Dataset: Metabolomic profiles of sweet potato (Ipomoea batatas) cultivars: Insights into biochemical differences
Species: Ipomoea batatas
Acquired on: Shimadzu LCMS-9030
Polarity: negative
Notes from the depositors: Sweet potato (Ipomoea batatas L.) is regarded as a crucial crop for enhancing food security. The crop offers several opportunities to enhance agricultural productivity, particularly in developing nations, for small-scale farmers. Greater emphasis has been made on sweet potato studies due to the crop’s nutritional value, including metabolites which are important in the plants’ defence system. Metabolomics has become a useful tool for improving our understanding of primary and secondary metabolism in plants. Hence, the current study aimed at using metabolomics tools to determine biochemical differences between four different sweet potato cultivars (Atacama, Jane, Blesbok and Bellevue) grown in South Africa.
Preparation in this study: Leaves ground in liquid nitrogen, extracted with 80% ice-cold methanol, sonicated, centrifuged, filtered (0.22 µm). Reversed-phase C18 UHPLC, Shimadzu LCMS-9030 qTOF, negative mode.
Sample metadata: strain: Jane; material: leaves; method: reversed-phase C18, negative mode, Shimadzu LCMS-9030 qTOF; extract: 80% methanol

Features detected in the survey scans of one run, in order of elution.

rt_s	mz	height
272	357.0982	4.0e3
272	826.3028	1.8e3
273	467.1868	2.6e3
273	565.2596	1.5e3
273	669.2730	1.7e3
273	448.2347	2.9e3
273	743.3704	1.2e3
273	328.2214	2.6e3
273	227.1290	2.4e3
273	713.3618	1.7e3
273	727.3563	2.5e3
273	507.2245	1.9e3
273	825.3734	1.3e3
273	609.2575	1.1e3
274	701.2804	1.9e3
274	789.3006	1.1e3
274	487.3875	1.1e3
274	415.1978	2.0e3
275	587.3090	2.5e3
275	225.0712	4.5e3
275	823.2839	1.4e3
275	591.3025	1.3e3
275	643.2787	1.4e3
275	683.2894	1.2e3
275	703.2973	1.2e3
275	515.2856	2.0e3
276	857.4044	3.4e3
276	598.2810	2.2e3
276	559.2668	2.0e3
276	543.3184	1.7e3
276	858.4086	1.5e3
276	533.2044	1.2e3
276	416.2078	4.2e3
276	577.1940	3.6e3
276	547.3133	1.3e3
277	603.1336	1.9e3
277	487.3898	1.7e3
277	515.2331	1.2e3
277	839.1847	2.2e3
277	743.2496	1.9e3
277	678.1558	1.4e3
277	517.2086	1.2e3
277	670.2631	1.2e3
277	827.4299	1.2e3
277	745.2501	1.4e3
277	561.1990	2.5e3
277	319.1221	1.7e3
277	417.2114	1.5e3
278	487.3765	1.5e3
278	729.3717	3.5e3
278	697.2517	2.6e3
278	648.4451	1.3e3
279	825.2995	3.6e3
279	719.2592	1.4e3
279	677.2486	1.2e3
279	697.3095	1.3e3
279	537.2835	1.3e3
279	567.2455	1.2e3
279	515.2482	1.1e3
279	753.3560	1.3e3
279	620.2974	2.2e3
279	648.4336	1.1e3
280	281.1374	2.0e3
280	538.1058	1.5e3
280	635.2353	1.5e3
280	707.3425	1.3e3
280	225.0669	2.2e3
280	581.2674	1.5e3
281	669.2568	3.6e3
281	371.0777	2.2e3
281	559.2564	3.8e3
281	713.3619	1.5e3
281	625.2539	2.1e3
281	603.1834	1.4e3
281	659.2731	1.2e3
282	751.3402	1.2e3
282	219.0511	1.3e3
282	602.2702	2.5e3
282	560.2601	1.4e3
282	580.2851	1.3e3
282	564.3352	1.5e3
282	225.0625	1.2e3
283	520.1338	1.3e3
283	555.1071	1.2e3
283	564.3689	1.6e3
283	921.4483	1.2e3
283	329.2336	2.0e3
284	585.1965	4.5e3
284	587.2115	3.3e3
284	515.2551	1.4e3
284	541.2074	1.1e3
284	661.1910	2.4e3
284	653.1847	1.5e3
284	563.4673	1.2e3
284	799.3985	2.8e3
284	543.3185	1.6e3
285	515.2293	1.2e3
285	481.2022	4.1e3
285	684.2765	1.9e3
285	705.2537	1.1e3
